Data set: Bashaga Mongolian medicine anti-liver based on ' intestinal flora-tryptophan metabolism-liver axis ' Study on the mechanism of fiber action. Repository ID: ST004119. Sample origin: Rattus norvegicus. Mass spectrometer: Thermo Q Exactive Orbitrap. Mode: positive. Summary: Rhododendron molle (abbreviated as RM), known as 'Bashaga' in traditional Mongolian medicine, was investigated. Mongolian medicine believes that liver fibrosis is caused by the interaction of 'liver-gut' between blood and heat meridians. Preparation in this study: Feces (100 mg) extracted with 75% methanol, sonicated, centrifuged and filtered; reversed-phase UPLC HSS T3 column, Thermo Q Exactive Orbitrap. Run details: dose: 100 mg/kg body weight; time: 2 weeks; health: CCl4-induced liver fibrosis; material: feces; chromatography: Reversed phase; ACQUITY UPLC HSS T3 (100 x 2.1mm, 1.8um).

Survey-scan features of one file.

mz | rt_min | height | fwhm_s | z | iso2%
107.9508 | 2.17 | 9.3e5 | 41 | - | -
100.9321 | 2.17 | 8.6e5 | 44 | - | -
146.9613 | 2.17 | 8.5e5 | 41 | - | -
114.9565 | 2.17 | 8.0e5 | 41 | - | -
140.9958 | 2.17 | 8.0e5 | 31 | - | -
116.9722 | 2.17 | 6.9e5 | 58 | - | -
236.8778 | 2.17 | 6.3e5 | 24 | - | -
141.9538 | 2.17 | 5.8e5 | 18 | - | -
157.9899 | 2.17 | 5.4e5 | 18 | - | -
186.9809 | 2.17 | 5.3e5 | 31 | - | -
253.8804 | 2.17 | 5.3e5 | 12 | - | -
115.9643 | 2.17 | 5.2e5 | 18 | - | -
262.8773 | 2.17 | 5.1e5 | 14 | - | -
125.9612 | 2.17 | 4.4e5 | 35 | - | -
178.9597 | 2.17 | 3.9e5 | 24 | - | -
363.7893 | 2.17 | 3.6e5 | 8 | - | -
115.9796 | 2.17 | 3.3e5 | 43 | - | -
142.9911 | 2.17 | 3.3e5 | 33 | - | -
116.9519 | 2.17 | 3.1e5 | 29 | - | -
231.8989 | 2.17 | 2.8e5 | 14 | - | -
285.8933 | 2.17 | 2.7e5 | 27 | - | -
201.9721 | 2.17 | 2.6e5 | 41 | - | -
112.9561 | 2.17 | 2.5e5 | 20 | - | -
218.8675 | 2.17 | 2.5e5 | 24 | - | -
248.9007 | 2.17 | 2.4e5 | 29 | - | -
277.9048 | 2.17 | 2.4e5 | 16 | - | -
304.8915 | 2.17 | 2.3e5 | 10 | - | -
274.9012 | 2.17 | 2.3e5 | 14 | - | -
171.9690 | 2.17 | 2.3e5 | 18 | - | -
141.9830 | 2.17 | 2.3e5 | 22 | - | -
185.9485 | 2.17 | 2.3e5 | 43 | - | -
113.9597 | 2.17 | 2.3e5 | 29 | - | -
280.8875 | 2.17 | 2.2e5 | 10 | - | -
258.8860 | 2.17 | 2.2e5 | 24 | - | -
235.8700 | 2.17 | 2.1e5 | 22 | - | -
219.8756 | 2.17 | 2.1e5 | 21 | - | -
318.7918 | 2.17 | 2.1e5 | 16 | - | -
119.9754 | 2.17 | 1.9e5 | 12 | - | -
381.7999 | 2.17 | 1.9e5 | 22 | - | -
275.8887 | 2.17 | 1.9e5 | 33 | - | -
165.9626 | 2.17 | 1.8e5 | 22 | - | -
257.8990 | 2.17 | 1.7e5 | 14 | - | -
184.0717 | 2.21 | 2.0e6 | 14 | 1 | -
149.9403 | 2.21 | 7.4e5 | 56 | - | -
137.9642 | 2.21 | 6.0e5 | 66 | - | -
106.0503 | 2.21 | 5.2e5 | 16 | - | -
221.9622 | 2.21 | 2.8e5 | 27 | - | -
153.9559 | 2.21 | 2.0e5 | 35 | - | -
116.9663 | 2.21 | 1.8e5 | 33 | - | -
148.0604 | 2.24 | 7.5e5 | 18 | - | -
135.9454 | 2.24 | 7.4e5 | 27 | - | -
247.9851 | 2.24 | 5.7e5 | 18 | - | -
217.9746 | 2.24 | 3.3e5 | 16 | - | -
159.9621 | 2.24 | 3.3e5 | 58 | - | -
129.9790 | 2.24 | 3.2e5 | 37 | - | -
185.9848 | 2.24 | 2.3e5 | 18 | - | -
203.9590 | 2.24 | 2.1e5 | 52 | - | -
235.9597 | 2.24 | 1.8e5 | 37 | - | -
130.0500 | 2.27 | 5.6e5 | 22 | - | -
199.0164 | 2.27 | 3.7e5 | 16 | - | -
119.9511 | 2.27 | 3.3e5 | 69 | - | -
172.1080 | 2.31 | 3.3e5 | 19 | - | -
136.9532 | 2.37 | 8.8e5 | 37 | - | -
115.9643 | 2.37 | 5.1e5 | 19 | - | -
176.9719 | 2.37 | 5.0e5 | 39 | - | -
186.9562 | 2.37 | 4.4e5 | 64 | - | -
218.0109 | 2.37 | 3.9e5 | 17 | - | -
224.1392 | 2.37 | 3.9e5 | 27 | - | -
102.0918 | 2.37 | 3.2e5 | 43 | - | -
113.9600 | 2.37 | 2.1e5 | 37 | - | -
130.0975 | 2.37 | 1.9e5 | 13 | - | -
179.9715 | 2.37 | 1.7e5 | 43 | - | -
162.0760 | 2.41 | 1.0e6 | 19 | - | -
169.9899 | 2.45 | 1.5e6 | 11 | - | -
259.9850 | 2.45 | 3.2e5 | 11 | - | -
192.1230 | 2.45 | 3.2e5 | 11 | - | -
202.1074 | 2.45 | 2.9e5 | 11 | - | -
166.0499 | 2.45 | 2.9e5 | 17 | - | -
190.0168 | 2.45 | 2.6e5 | 9 | - | -
262.9846 | 2.45 | 2.6e5 | 13 | - | -
217.1183 | 2.45 | 2.4e5 | 11 | - | -
129.0660 | 2.45 | 2.2e5 | 10 | - | -
208.1179 | 2.45 | 2.0e5 | 27 | - | -
202.9511 | 2.45 | 1.9e5 | 41 | - | -
266.1597 | 2.48 | 1.8e6 | 9 | 1 | -
189.1234 | 2.48 | 1.8e6 | 9 | - | -
130.0864 | 2.48 | 1.7e6 | 9 | - | -
188.0917 | 2.48 | 1.3e6 | 9 | - | -
162.1124 | 2.48 | 1.3e6 | 11 | - | -
217.1296 | 2.48 | 1.2e6 | 7 | - | -
141.0659 | 2.48 | 1.1e6 | 11 | - | -
220.1179 | 2.48 | 1.1e6 | 9 | - | -
154.0863 | 2.48 | 1.1e6 | 9 | - | -
206.1024 | 2.48 | 1.0e6 | 11 | - | -
218.1386 | 2.48 | 1.0e6 | 9 | - | -
144.1019 | 2.48 | 1.0e6 | 9 | - | -
204.1231 | 2.48 | 9.5e5 | 9 | - | -
174.1125 | 2.48 | 9.0e5 | 11 | - | -
241.9744 | 2.48 | 8.6e5 | 11 | - | -
258.1084 | 2.48 | 8.4e5 | 9 | - | -
160.1332 | 2.48 | 8.1e5 | 9 | - | -
115.0505 | 2.48 | 8.0e5 | 9 | - | -
128.0708 | 2.48 | 7.9e5 | 10 | - | -
219.1339 | 2.48 | 7.6e5 | 9 | - | -
211.1077 | 2.48 | 7.5e5 | 14 | - | -
262.1284 | 2.48 | 7.1e5 | 9 | - | -
230.1134 | 2.48 | 7.1e5 | 9 | - | -
234.1335 | 2.48 | 7.0e5 | 9 | - | -
173.0922 | 2.48 | 7.0e5 | 11 | - | -
192.1595 | 2.48 | 6.7e5 | 8 | - | -
288.1439 | 2.48 | 6.6e5 | 9 | - | -
248.1491 | 2.48 | 6.6e5 | 9 | - | -
137.0590 | 2.48 | 6.5e5 | 9 | - | -
154.0499 | 2.48 | 6.3e5 | 9 | - | -
315.1548 | 2.48 | 6.3e5 | 8 | - | -
146.1176 | 2.48 | 6.2e5 | 9 | - | -
222.0873 | 2.48 | 6.0e5 | 13 | - | -
322.1494 | 2.48 | 6.0e5 | 11 | - | -
146.1539 | 2.48 | 5.9e5 | 9 | - | -
389.1916 | 2.48 | 5.5e5 | 7 | - | -
158.1177 | 2.48 | 5.4e5 | 8 | - | -
152.0707 | 2.48 | 5.4e5 | 10 | - | -
204.0438 | 2.48 | 5.4e5 | 11 | - | -
209.0557 | 2.48 | 5.3e5 | 7 | - | -
123.0555 | 2.48 | 5.3e5 | 11 | - | -
217.1546 | 2.48 | 5.3e5 | 9 | - | -
245.0767 | 2.48 | 5.2e5 | 7 | - | -
280.1388 | 2.48 | 5.2e5 | 9 | - | -
233.1131 | 2.48 | 5.1e5 | 10 | - | -
159.1129 | 2.48 | 5.0e5 | 9 | - | -
170.0812 | 2.48 | 5.0e5 | 9 | - | -
236.1492 | 2.48 | 4.9e5 | 9 | - | -
276.1553 | 2.48 | 4.8e5 | 13 | - | -
112.0509 | 2.48 | 4.6e5 | 9 | - | -
182.0813 | 2.48 | 4.4e5 | 9 | - | -
150.0775 | 2.48 | 4.2e5 | 9 | - | -
195.1129 | 2.48 | 4.2e5 | 14 | - | -
307.1497 | 2.48 | 4.1e5 | 10 | - | -
203.1025 | 2.48 | 4.0e5 | 9 | - | -
289.1392 | 2.48 | 3.9e5 | 13 | - | -
157.0972 | 2.48 | 3.8e5 | 9 | - | -
306.1545 | 2.48 | 3.6e5 | 10 | - | -
210.0760 | 2.48 | 3.6e5 | 9 | - | -
345.0014 | 2.48 | 3.5e5 | 7 | - | -
232.1179 | 2.48 | 3.5e5 | 10 | - | -
216.1230 | 2.48 | 3.4e5 | 10 | - | -
199.1190 | 2.48 | 3.3e5 | 9 | - | -
270.1335 | 2.48 | 3.3e5 | 8 | - | -
245.1495 | 2.48 | 3.2e5 | 10 | - | -
320.1449 | 2.48 | 3.2e5 | 9 | - | -
259.1288 | 2.48 | 3.1e5 | 9 | - | -
241.1294 | 2.48 | 3.1e5 | 10 | - | -
196.0605 | 2.48 | 2.9e5 | 8 | - | -
254.1246 | 2.48 | 2.9e5 | 9 | - | -
146.0924 | 2.48 | 2.9e5 | 7 | - | -
176.0918 | 2.48 | 2.9e5 | 10 | - | -
203.1138 | 2.48 | 2.8e5 | 9 | - | -
216.2070 | 2.48 | 2.7e5 | 8 | - | -
126.0916 | 2.48 | 2.6e5 | 9 | - | -
160.0967 | 2.48 | 2.6e5 | 10 | - | -
213.1233 | 2.48 | 2.6e5 | 8 | - | -
261.1444 | 2.48 | 2.5e5 | 7 | - | -
128.0820 | 2.48 | 2.5e5 | 6 | - | -
185.0921 | 2.48 | 2.4e5 | 9 | - | -
250.1284 | 2.48 | 2.4e5 | 9 | - | -
148.0968 | 2.48 | 2.4e5 | 15 | - | -
273.1443 | 2.48 | 2.3e5 | 13 | - | -
156.1021 | 2.48 | 2.2e5 | 13 | - | -
133.0608 | 2.48 | 2.2e5 | 13 | - | -
174.0760 | 2.48 | 2.2e5 | 29 | - | -
196.0968 | 2.48 | 2.1e5 | 15 | - | -
256.1291 | 2.48 | 2.1e5 | 7 | - | -
216.0978 | 2.48 | 2.1e5 | 9 | - | -
275.1236 | 2.48 | 2.1e5 | 13 | - | -
276.1440 | 2.48 | 2.1e5 | 13 | - | -
257.1131 | 2.48 | 1.9e5 | 14 | - | -
218.1022 | 2.48 | 1.9e5 | 13 | - | -
241.1183 | 2.48 | 1.9e5 | 7 | - | -
255.1337 | 2.48 | 1.8e5 | 15 | - | -
166.0725 | 2.48 | 1.7e5 | 7 | - | -
230.9698 | 2.52 | 2.3e6 | 8 | - | -
202.9750 | 2.52 | 2.1e6 | 8 | - | -
207.9804 | 2.52 | 9.8e5 | 6 | - | -
253.9857 | 2.52 | 6.6e5 | 6 | - | -
229.9620 | 2.52 | 5.0e5 | 8 | - | -
210.9640 | 2.52 | 4.2e5 | 6 | - | -
353.0163 | 2.52 | 3.9e5 | 8 | - | -
263.1600 | 2.52 | 3.9e5 | 8 | - | -
336.1651 | 2.52 | 3.7e5 | 14 | - | -
183.1129 | 2.52 | 2.5e5 | 10 | - | -
249.0064 | 2.52 | 2.3e5 | 13 | - | -
189.0759 | 2.52 | 2.1e5 | 6 | - | -
173.1285 | 2.52 | 1.7e5 | 13 | - | -
154.0611 | 2.55 | 1.1e6 | 8 | - | -
336.1551 | 2.55 | 1.0e6 | 21 | 1 | -
277.1392 | 2.55 | 8.4e5 | 23 | - | -
283.1399 | 2.55 | 4.0e5 | 10 | - | -
312.8837 | 2.55 | 2.7e5 | 8 | - | -
330.8946 | 2.55 | 2.4e5 | 10 | - | -
249.1443 | 2.55 | 2.2e5 | 17 | - | -
104.0533 | 2.58 | 1.6e6 | 10 | - | -
140.9513 | 2.58 | 1.4e6 | 94 | - | -
168.1132 | 2.58 | 9.9e5 | 15 | - | -
199.9753 | 2.58 | 4.9e5 | 15 | - | -
249.9828 | 2.58 | 2.8e5 | 6 | - | -
156.9661 | 2.58 | 2.8e5 | 35 | - | -
128.9712 | 2.58 | 2.3e5 | 45 | - | -
102.0554 | 2.58 | 2.3e5 | 8 | - | -
244.9854 | 2.62 | 6.2e5 | 10 | - | -
145.0607 | 2.62 | 3.7e5 | 8 | - | -
127.0504 | 2.62 | 2.6e5 | 10 | - | -
177.0870 | 2.62 | 1.8e5 | 8 | - | -
121.0399 | 2.66 | 2.0e6 | 10 | - | -
200.2372 | 2.66 | 5.3e5 | 10 | - | -
109.0764 | 2.66 | 2.2e5 | 10 | - | -
118.1229 | 2.69 | 3.9e5 | 12 | - | -
188.0917 | 2.76 | 2.1e6 | 15 | - | -
248.1491 | 2.76 | 2.1e6 | 12 | - | -
217.1182 | 2.76 | 2.0e6 | 10 | - | -
154.0247 | 2.76 | 1.9e6 | 8 | - | -
218.0845 | 2.76 | 1.9e6 | 8 | - | -
250.1548 | 2.76 | 1.8e6 | 8 | - | -
244.1179 | 2.76 | 1.7e6 | 12 | - | -
236.9703 | 2.76 | 1.7e6 | 6 | - | -
297.1443 | 2.76 | 1.7e6 | 8 | - | -
286.1283 | 2.76 | 1.7e6 | 8 | - | -
126.0915 | 2.76 | 1.7e6 | 10 | - | -
243.1339 | 2.76 | 1.6e6 | 21 | - | -
152.0706 | 2.76 | 1.6e6 | 10 | - | -
273.1441 | 2.76 | 1.6e6 | 15 | - | -
146.1175 | 2.76 | 1.5e6 | 10 | - | -
224.0916 | 2.76 | 1.4e6 | 10 | - | -
143.1179 | 2.76 | 1.4e6 | 15 | - | -
203.1391 | 2.76 | 1.4e6 | 15 | - | -
259.9851 | 2.76 | 1.4e6 | 8 | - | -
144.1020 | 2.76 | 1.3e6 | 12 | - | -
278.1244 | 2.76 | 1.2e6 | 6 | - | -
275.1598 | 2.76 | 1.2e6 | 8 | - | -
250.1647 | 2.76 | 1.2e6 | 8 | - | -
223.1076 | 2.76 | 1.2e6 | 8 | - | -
190.1073 | 2.76 | 1.2e6 | 10 | - | -
110.0352 | 2.76 | 1.2e6 | 8 | - | -
276.1339 | 2.76 | 1.1e6 | 8 | - | -
304.1501 | 2.76 | 1.1e6 | 10 | - | -
303.1547 | 2.76 | 1.1e6 | 8 | - | -
186.1237 | 2.76 | 1.1e6 | 15 | - | -
200.1280 | 2.76 | 1.1e6 | 10 | - | -
188.1280 | 2.76 | 1.1e6 | 21 | - | -
289.1393 | 2.76 | 1.0e6 | 12 | - | -
162.0761 | 2.76 | 1.0e6 | 15 | - | -
303.1186 | 2.76 | 1.0e6 | 10 | - | -
248.1240 | 2.76 | 1.0e6 | 8 | - | -
140.1070 | 2.76 | 9.9e5 | 8 | - | -
186.1125 | 2.76 | 9.8e5 | 10 | - | -
226.0709 | 2.76 | 9.7e5 | 8 | - | -
163.0614 | 2.76 | 9.6e5 | 10 | - | -
150.0775 | 2.76 | 9.6e5 | 8 | - | -
174.1125 | 2.76 | 9.5e5 | 10 | - | -
181.0971 | 2.76 | 9.4e5 | 8 | - | -
363.1395 | 2.76 | 9.2e5 | 6 | - | -
112.0509 | 2.76 | 8.9e5 | 12 | - | -
114.0553 | 2.76 | 8.6e5 | 10 | - | -
254.1133 | 2.76 | 8.4e5 | 8 | - | -
268.1178 | 2.76 | 8.1e5 | 8 | - | -
268.1541 | 2.76 | 8.1e5 | 10 | - | -
216.1229 | 2.76 | 8.0e5 | 10 | - | -
245.1131 | 2.76 | 8.0e5 | 10 | - | -
158.1176 | 2.76 | 7.9e5 | 10 | - | -
214.1436 | 2.76 | 7.6e5 | 13 | - | -
315.1548 | 2.76 | 7.6e5 | 19 | - | -
318.1548 | 2.76 | 7.3e5 | 8 | - | -
245.1605 | 2.76 | 7.2e5 | 15 | - | -
123.0555 | 2.76 | 7.2e5 | 10 | - | -
202.1186 | 2.76 | 7.1e5 | 8 | - | -
291.1378 | 2.76 | 7.1e5 | 6 | - | -
236.1127 | 2.76 | 6.8e5 | 8 | - | -
266.0884 | 2.76 | 6.8e5 | 8 | - | -
234.0980 | 2.76 | 6.4e5 | 19 | - | -
167.0698 | 2.76 | 6.1e5 | 12 | - | -
333.1654 | 2.76 | 6.1e5 | 15 | - | -
316.1501 | 2.76 | 5.9e5 | 8 | - | -
185.1285 | 2.76 | 5.4e5 | 21 | - | -
277.1193 | 2.76 | 5.3e5 | 34 | - | -
134.0601 | 2.76 | 5.1e5 | 19 | - | -
270.0970 | 2.76 | 5.0e5 | 17 | - | -
703.2754 | 2.76 | 4.8e5 | 8 | - | -
224.1393 | 2.76 | 4.4e5 | 10 | - | -
327.1548 | 2.76 | 4.4e5 | 19 | - | -
114.0665 | 2.76 | 4.3e5 | 29 | - | -
306.1546 | 2.76 | 4.2e5 | 8 | - | -
125.0711 | 2.76 | 4.0e5 | 12 | - | -
175.1190 | 2.76 | 3.9e5 | 12 | - | -
280.1751 | 2.76 | 3.8e5 | 6 | - | -
228.0866 | 2.76 | 3.4e5 | 27 | - | -
282.1193 | 2.76 | 3.3e5 | 10 | - | -
250.1288 | 2.76 | 3.0e5 | 8 | - | -
238.1183 | 2.76 | 3.0e5 | 10 | - | -
247.1287 | 2.79 | 2.3e6 | 15 | - | -
130.0500 | 2.79 | 2.2e6 | 8 | - | -
227.1389 | 2.79 | 1.9e6 | 15 | - | -
200.1029 | 2.79 | 1.8e6 | 8 | - | -
329.1705 | 2.79 | 1.8e6 | 8 | - | -
147.0440 | 2.79 | 1.8e6 | 8 | - | -
138.0429 | 2.79 | 1.6e6 | 8 | - | -
202.1437 | 2.79 | 1.6e6 | 13 | - | -
274.1031 | 2.79 | 1.6e6 | 17 | - | -
244.1290 | 2.79 | 1.5e6 | 13 | - | -
245.1495 | 2.79 | 1.5e6 | 19 | - | -
274.1396 | 2.79 | 1.5e6 | 10 | - | -
283.1288 | 2.79 | 1.4e6 | 17 | - | -
212.0918 | 2.79 | 1.4e6 | 15 | - | -
119.0494 | 2.79 | 1.4e6 | 8 | - | -
171.1128 | 2.79 | 1.3e6 | 10 | - | -
291.1548 | 2.79 | 1.3e6 | 15 | - | -
174.0762 | 2.79 | 1.2e6 | 8 | - | -
227.1025 | 2.79 | 1.2e6 | 12 | - | -
231.1339 | 2.79 | 1.2e6 | 10 | - | -
268.0927 | 2.79 | 1.2e6 | 8 | - | -
226.1185 | 2.79 | 1.2e6 | 10 | - | -
286.1396 | 2.79 | 1.1e6 | 10 | - | -
285.1444 | 2.79 | 1.1e6 | 17 | - | -
256.1179 | 2.79 | 1.1e6 | 25 | - | -
257.1494 | 2.79 | 1.1e6 | 10 | - | -
259.1288 | 2.79 | 1.1e6 | 17 | - | -
342.1657 | 2.79 | 1.0e6 | 10 | - | -
215.1027 | 2.79 | 1.0e6 | 8 | - | -
300.1442 | 2.79 | 1.0e6 | 10 | - | -
260.1967 | 2.79 | 9.7e5 | 10 | - | -
199.1077 | 2.79 | 9.4e5 | 19 | - | -
211.1077 | 2.79 | 9.2e5 | 19 | - | -
130.0864 | 2.79 | 9.2e5 | 17 | - | -
238.1073 | 2.79 | 9.1e5 | 15 | - | -
371.1810 | 2.79 | 9.0e5 | 10 | - | -
242.1018 | 2.79 | 8.9e5 | 25 | - | -
126.0552 | 2.79 | 8.8e5 | 15 | - | -
282.1332 | 2.79 | 8.1e5 | 10 | - | -
195.1128 | 2.79 | 7.9e5 | 19 | - | -
190.0709 | 2.79 | 7.7e5 | 10 | - | -
198.0761 | 2.79 | 7.7e5 | 17 | - | -
287.1237 | 2.79 | 7.7e5 | 13 | - | -
288.1552 | 2.79 | 7.6e5 | 15 | - | -
237.1232 | 2.79 | 7.3e5 | 27 | - | -
247.1651 | 2.79 | 6.8e5 | 8 | - | -
268.1038 | 2.79 | 6.6e5 | 10 | - | -
341.1705 | 2.79 | 6.6e5 | 17 | - | -
302.1343 | 2.79 | 6.5e5 | 10 | - | -
305.1343 | 2.79 | 6.5e5 | 15 | - | -
314.1706 | 2.79 | 6.4e5 | 13 | - | -
156.0769 | 2.79 | 6.4e5 | 32 | - | -
258.1448 | 2.79 | 6.3e5 | 17 | - | -
497.1975 | 2.79 | 6.2e5 | 8 | - | -
218.1022 | 2.79 | 6.2e5 | 12 | - | -
275.1236 | 2.79 | 6.1e5 | 12 | - | -
201.1233 | 2.79 | 6.1e5 | 15 | - | -
187.1441 | 2.79 | 6.0e5 | 8 | - | -
197.0922 | 2.79 | 5.9e5 | 10 | - | -
228.0977 | 2.79 | 5.7e5 | 8 | - | -
271.1288 | 2.79 | 5.6e5 | 17 | - | -
317.1705 | 2.79 | 5.6e5 | 10 | - | -
218.1134 | 2.79 | 5.6e5 | 8 | - | -
373.1969 | 2.79 | 5.3e5 | 8 | - | -
232.1179 | 2.79 | 5.2e5 | 21 | - | -
319.1496 | 2.79 | 4.9e5 | 8 | - | -
268.1291 | 2.79 | 4.8e5 | 21 | - | -
312.1551 | 2.79 | 4.8e5 | 23 | - | -
169.1335 | 2.79 | 4.8e5 | 10 | - | -
204.1237 | 2.79 | 4.8e5 | 19 | - | -
328.1498 | 2.79 | 4.6e5 | 15 | - | -
150.0551 | 2.79 | 4.5e5 | 21 | - | -
214.1075 | 2.79 | 4.4e5 | 25 | - | -
255.0974 | 2.79 | 4.4e5 | 10 | - | -
351.1756 | 2.79 | 4.3e5 | 13 | - | -
175.1077 | 2.79 | 4.0e5 | 8 | - | -
278.1132 | 2.79 | 4.0e5 | 17 | - | -
325.1392 | 2.79 | 3.8e5 | 19 | - | -
359.1807 | 2.79 | 3.7e5 | 12 | - | -
273.1078 | 2.79 | 3.6e5 | 21 | - | -
222.0873 | 2.79 | 3.6e5 | 10 | - | -
168.1019 | 2.79 | 3.6e5 | 17 | - | -
258.1337 | 2.79 | 3.5e5 | 30 | - | -
298.1394 | 2.79 | 3.5e5 | 19 | - | -
167.0813 | 2.79 | 3.5e5 | 13 | - | -
303.1660 | 2.79 | 3.4e5 | 12 | - | -
280.1291 | 2.79 | 3.4e5 | 8 | - | -
155.0338 | 2.79 | 3.3e5 | 10 | - | -
110.0604 | 2.79 | 3.3e5 | 6 | - | -
285.1552 | 2.79 | 3.2e5 | 8 | - | -
330.1656 | 2.79 | 3.2e5 | 19 | - | -
276.1442 | 2.79 | 3.1e5 | 13 | - | -
326.1708 | 2.79 | 2.8e5 | 32 | - | -
298.1287 | 2.79 | 2.8e5 | 17 | - | -
251.1025 | 2.79 | 2.6e5 | 13 | - | -
224.1281 | 2.83 | 2.2e6 | 13 | - | -
261.1444 | 2.83 | 2.0e6 | 13 | - | -
190.1437 | 2.83 | 1.9e6 | 10 | - | -
294.1180 | 2.83 | 1.9e6 | 10 | - | -
172.1080 | 2.83 | 1.6e6 | 8 | - | -
213.1234 | 2.83 | 1.6e6 | 15 | - | -
121.0651 | 2.83 | 1.6e6 | 15 | - | -
257.1130 | 2.83 | 1.5e6 | 15 | - | -
